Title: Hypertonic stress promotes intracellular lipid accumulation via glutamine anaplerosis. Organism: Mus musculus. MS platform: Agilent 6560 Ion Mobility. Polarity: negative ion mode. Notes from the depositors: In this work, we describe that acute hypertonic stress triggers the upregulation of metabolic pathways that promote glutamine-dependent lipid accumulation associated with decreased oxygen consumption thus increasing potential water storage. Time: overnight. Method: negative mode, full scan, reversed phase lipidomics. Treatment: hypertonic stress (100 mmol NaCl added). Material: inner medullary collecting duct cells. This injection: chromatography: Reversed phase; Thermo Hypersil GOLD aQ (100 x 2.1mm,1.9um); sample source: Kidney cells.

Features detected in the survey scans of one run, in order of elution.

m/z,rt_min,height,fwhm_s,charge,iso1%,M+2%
287.1161,11.15,1.2e4,11,-,-,-
639.3431,11.15,1.2e4,6,-,-,-
633.3239,11.15,1.2e4,5,-,-,-
643.3388,11.15,1.2e4,6,-,-,-
649.3766,11.15,1.1e4,6,-,-,-
699.3763,11.15,1.1e4,6,-,-,-
645.3255,11.15,1.1e4,6,-,-,-
581.5449,11.15,1.1e4,8,-,-,-
671.3546,11.15,1.1e4,7,-,-,-
599.3103,11.15,1.1e4,7,-,-,-
721.3701,11.15,1.1e4,7,-,-,-
849.6928,11.15,1.1e4,8,-,-,-
630.3097,11.15,1.1e4,6,-,-,-
627.3352,11.15,1.1e4,6,-,-,-
768.6381,11.15,1.1e4,7,-,-,-
567.4958,11.15,1.1e4,9,-,-,-
567.4612,11.15,1.1e4,8,-,-,-
477.2688,11.15,1.1e4,6,-,-,-
509.4558,11.15,1.1e4,10,-,-,-
545.2552,11.15,1.0e4,6,-,-,-
761.3915,11.15,1.0e4,5,-,-,-
517.2990,11.15,1.0e4,7,-,-,-
483.3672,11.15,1.0e4,9,-,-,-
563.5031,11.15,1.0e4,7,-,-,-
777.4073,11.15,9.9e3,5,-,-,-
668.3428,11.15,9.9e3,7,-,-,-
565.4814,11.15,9.9e3,5,-,-,-
411.3473,11.15,9.8e3,9,-,-,-
391.1963,11.15,9.8e3,6,-,-,-
525.4139,11.15,9.6e3,8,-,-,-
807.5109,11.16,2.1e4,7,-,-,-
717.4705,11.16,2.0e4,9,-,-,-
489.2713,11.16,2.0e4,11,-,-,-
145.0505,11.16,2.0e4,10,-,-,-
780.5184,11.16,2.0e4,6,-,-,-
841.5175,11.16,2.0e4,15,-,-,-
813.4823,11.16,2.0e4,9,-,-,-
127.0400,11.16,1.9e4,11,-,-,-
766.5345,11.16,1.9e4,9,1,68,-
709.5953,11.16,1.9e4,10,1,57,-
747.3836,11.16,1.9e4,9,1,54,60
749.6275,11.16,1.9e4,9,1,63,99
613.3204,11.16,1.7e4,8,-,-,-
215.0922,11.16,1.7e4,11,-,-,-
677.5701,11.16,1.7e4,10,-,-,-
129.0556,11.16,1.6e4,8,-,-,-
793.6587,11.16,1.6e4,9,-,-,-
297.1528,11.16,1.6e4,11,-,-,-
431.2274,11.16,1.5e4,12,-,-,-
810.5541,11.16,1.5e4,7,-,-,-
387.2016,11.16,1.5e4,12,-,-,-
563.2319,11.16,1.4e4,4,-,-,-
581.3092,11.16,1.4e4,7,-,-,-
792.5514,11.16,1.4e4,6,-,-,-
329.1602,11.16,1.4e4,11,-,-,-
529.2994,11.16,1.4e4,7,-,-,-
809.6604,11.16,1.4e4,8,-,-,-
621.3290,11.16,1.4e4,8,-,-,-
501.2681,11.16,1.3e4,7,-,-,-
549.3252,11.16,1.3e4,9,-,-,-
533.2944,11.16,1.3e4,8,-,-,-
623.3415,11.16,1.3e4,6,-,-,-
523.2737,11.16,1.3e4,7,-,-,-
659.3426,11.16,1.3e4,7,-,-,-
589.3028,11.16,1.3e4,7,-,-,-
625.3386,11.16,1.3e4,8,-,-,-
805.6570,11.16,1.3e4,8,-,-,-
589.3559,11.16,1.3e4,7,-,-,-
689.3541,11.16,1.2e4,7,-,-,-
865.6962,11.16,1.2e4,5,-,-,-
285.2066,11.16,1.2e4,12,-,-,-
641.3420,11.16,1.2e4,6,-,-,-
615.3133,11.16,1.2e4,8,-,-,-
663.3366,11.16,1.2e4,6,-,-,-
143.0710,11.16,1.2e4,6,-,-,-
169.0867,11.16,1.2e4,6,-,-,-
547.2644,11.16,1.2e4,9,-,-,-
725.5858,11.16,1.2e4,6,-,-,-
433.2422,11.16,1.2e4,6,-,-,-
273.0980,11.16,1.2e4,13,-,-,-
549.2811,11.16,1.2e4,6,-,-,-
835.6824,11.16,1.2e4,7,-,-,-
339.1995,11.16,1.2e4,4,-,-,-
631.3163,11.16,1.1e4,6,-,-,-
529.2543,11.16,1.1e4,6,-,-,-
577.2779,11.16,1.1e4,6,-,-,-
533.2564,11.16,1.1e4,6,-,-,-
575.3487,11.16,1.1e4,7,-,-,-
471.2575,11.16,1.1e4,8,-,-,-
271.1909,11.16,1.1e4,57,-,-,-
693.3628,11.16,1.1e4,6,-,-,-
828.5758,11.16,1.1e4,8,-,-,-
683.3738,11.16,1.1e4,6,-,-,-
299.1496,11.16,1.1e4,16,-,-,-
201.0768,11.16,1.1e4,8,-,-,-
463.2473,11.16,1.1e4,7,-,-,-
429.2471,11.16,1.1e4,7,-,-,-
459.2547,11.16,1.1e4,8,-,-,-
449.2393,11.16,1.1e4,8,-,-,-
717.3784,11.16,1.0e4,7,-,-,-
695.3729,11.16,1.0e4,6,-,-,-
824.6621,11.16,1.0e4,6,-,-,-
825.6596,11.16,1.0e4,8,-,-,-
439.3781,11.16,1.0e4,6,-,-,-
715.3854,11.16,1.0e4,4,-,-,-
417.2116,11.16,9.9e3,7,-,-,-
733.6215,11.16,9.8e3,8,-,-,-
870.5891,11.16,9.8e3,4,-,-,-
389.1809,11.16,9.8e3,6,-,-,-
628.3170,11.16,9.7e3,7,-,-,-
369.2636,11.16,9.7e3,9,-,-,-
535.2700,11.16,9.7e3,6,-,-,-
574.2805,11.16,9.4e3,5,-,-,-
401.1810,11.16,9.4e3,7,-,-,-
782.6149,11.16,9.3e3,7,-,-,-
549.3548,11.16,9.3e3,7,-,-,-
788.5355,11.18,2.3e4,9,1,73,70
719.6169,11.18,2.3e4,8,1,50,-
511.3249,11.18,2.2e4,8,-,-,-
621.5457,11.18,2.2e4,11,1,46,-
808.5414,11.18,2.2e4,9,1,70,-
758.5274,11.18,2.1e4,8,1,71,-
768.5560,11.18,2.0e4,5,-,-,-
111.0450,11.18,2.0e4,9,-,-,-
155.0713,11.18,2.0e4,10,-,-,-
185.0816,11.18,2.0e4,10,-,-,-
737.6252,11.18,1.7e4,11,-,-,-
663.5835,11.18,1.7e4,9,-,-,-
403.1967,11.18,1.6e4,10,-,-,-
723.6101,11.18,1.6e4,9,-,-,-
779.6481,11.18,1.5e4,9,-,-,-
547.3107,11.18,1.5e4,11,-,-,-
481.4266,11.18,1.5e4,12,-,-,-
561.2889,11.18,1.4e4,5,-,-,-
705.3459,11.18,1.4e4,6,-,-,-
585.3078,11.18,1.4e4,9,-,-,-
577.5190,11.18,1.3e4,9,-,-,-
607.3168,11.18,1.3e4,7,-,-,-
605.3001,11.18,1.3e4,7,-,-,-
345.1552,11.18,1.3e4,11,-,-,-
617.3086,11.18,1.3e4,7,-,-,-
677.6028,11.18,1.3e4,10,-,-,-
705.6000,11.18,1.3e4,8,-,-,-
453.3954,11.18,1.3e4,11,-,-,-
575.2880,11.18,1.3e4,8,-,-,-
273.1338,11.18,1.3e4,14,-,-,-
723.6429,11.18,1.3e4,7,-,-,-
605.3508,11.18,1.3e4,7,-,-,-
415.2326,11.18,1.3e4,14,-,-,-
561.3229,11.18,1.3e4,7,-,-,-
614.3147,11.18,1.3e4,7,-,-,-
487.2512,11.18,1.3e4,8,-,-,-
447.2226,11.18,1.2e4,7,-,-,-
791.6532,11.18,1.2e4,9,-,-,-
521.2574,11.18,1.2e4,6,-,-,-
357.1907,11.18,1.2e4,11,-,-,-
597.3140,11.18,1.2e4,5,-,-,-
315.1443,11.18,1.2e4,9,-,-,-
661.5750,11.18,1.2e4,7,-,-,-
733.3854,11.18,1.2e4,6,-,-,-
655.3432,11.18,1.2e4,7,-,-,-
789.4232,11.18,1.1e4,5,-,-,-
691.3598,11.18,1.1e4,7,-,-,-
573.2814,11.18,1.1e4,8,-,-,-
661.3442,11.18,1.1e4,6,-,-,-
907.7184,11.18,1.1e4,7,-,-,-
573.3244,11.18,1.1e4,6,-,-,-
569.3039,11.18,1.1e4,4,-,-,-
609.3275,11.18,1.1e4,6,-,-,-
731.3853,11.18,1.1e4,6,-,-,-
729.3857,11.18,1.1e4,5,-,-,-
739.6399,11.18,1.1e4,7,-,-,-
781.6313,11.18,1.1e4,8,-,-,-
425.3262,11.18,1.1e4,8,-,-,-
667.3587,11.18,1.1e4,7,-,-,-
535.3139,11.18,1.1e4,8,-,-,-
783.6355,11.18,1.1e4,6,-,-,-
921.7210,11.18,1.1e4,4,-,-,-
429.2107,11.18,1.0e4,8,-,-,-
512.2393,11.18,1.0e4,7,-,-,-
591.5325,11.18,1.0e4,7,-,-,-
667.5855,11.18,1.0e4,9,-,-,-
571.2863,11.18,9.9e3,7,-,-,-
701.3715,11.18,9.7e3,5,-,-,-
688.3477,11.18,9.7e3,7,-,-,-
909.7163,11.18,9.6e3,7,-,-,-
725.3854,11.18,9.0e3,6,-,-,-
231.0872,11.20,2.1e4,12,-,-,-
707.6023,11.20,1.9e4,9,-,-,-
605.5503,11.20,1.8e4,10,-,-,-
871.5464,11.20,1.8e4,7,-,-,-
765.6259,11.20,1.7e4,9,1,70,97
679.6181,11.20,1.7e4,10,-,-,-
563.3073,11.20,1.6e4,9,-,-,-
735.6444,11.20,1.5e4,6,-,-,-
695.6127,11.20,1.5e4,10,-,-,-
187.0607,11.20,1.5e4,10,-,-,-
551.4670,11.20,1.5e4,11,-,-,-
553.4858,11.20,1.4e4,6,-,-,-
139.0764,11.20,1.4e4,7,-,-,-
